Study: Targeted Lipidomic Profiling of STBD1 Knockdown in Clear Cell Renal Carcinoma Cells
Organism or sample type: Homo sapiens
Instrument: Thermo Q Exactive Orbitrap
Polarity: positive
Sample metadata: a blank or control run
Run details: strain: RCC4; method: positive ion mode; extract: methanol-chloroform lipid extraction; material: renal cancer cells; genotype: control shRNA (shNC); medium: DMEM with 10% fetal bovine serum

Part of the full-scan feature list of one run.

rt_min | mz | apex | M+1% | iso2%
5.28 | 642.438 | 6.9e4 | 41 | -
5.28 | 625.411 | 3.6e4 | 40 | -
5.28 | 683.465 | 1.7e4 | - | -
5.31 | 702.217 | 2.9e4 | - | -
5.31 | 467.245 | 2.0e4 | - | -
5.31 | 658.511 | 2.0e4 | - | -
5.31 | 704.213 | 1.9e4 | 47 | -
5.31 | 924.664 | 1.6e4 | 54 | -
5.34 | 640.537 | 4.4e4 | 36 | -
5.34 | 367.319 | 4.0e4 | - | -
5.34 | 703.216 | 2.3e4 | - | -
5.36 | 528.500 | 4.5e4 | - | -
5.36 | 1042.774 | 3.7e4 | 117 | -
5.36 | 606.451 | 3.2e4 | 33 | -
5.36 | 312.326 | 3.1e4 | - | -
5.40 | 701.194 | 8.2e4 | 141 | -
5.40 | 385.274 | 6.3e4 | - | -
5.42 | 596.511 | 4.6e4 | - | -
5.42 | 613.625 | 2.2e4 | 41 | -
5.42 | 630.496 | 2.1e4 | 47 | -
5.45 | 546.523 | 2.1e4 | - | -
5.45 | 911.483 | 1.7e4 | - | -
5.48 | 884.545 | 2.6e4 | 73 | -
5.48 | 386.278 | 2.2e4 | - | -
5.48 | 867.518 | 2.1e4 | - | -
5.50 | 371.101 | 9.9e4 | 27 | -
5.50 | 720.541 | 6.4e4 | 79 | -
5.50 | 509.316 | 4.7e4 | 35 | -
5.50 | 355.070 | 3.8e4 | - | -
5.50 | 572.526 | 2.2e4 | - | -
5.50 | 328.834 | 2.1e4 | - | -
5.50 | 546.405 | 2.0e4 | - | -
5.53 | 321.315 | 3.8e5 | 25 | -
5.53 | 588.454 | 2.3e5 | 43 | -
5.53 | 574.439 | 1.3e5 | 29 | -
5.53 | 451.376 | 1.3e5 | 25 | -
5.53 | 350.267 | 6.3e4 | 26 | -
5.53 | 552.484 | 6.2e4 | 46 | -
5.53 | 558.270 | 5.0e4 | - | -
5.53 | 337.343 | 4.7e4 | - | -
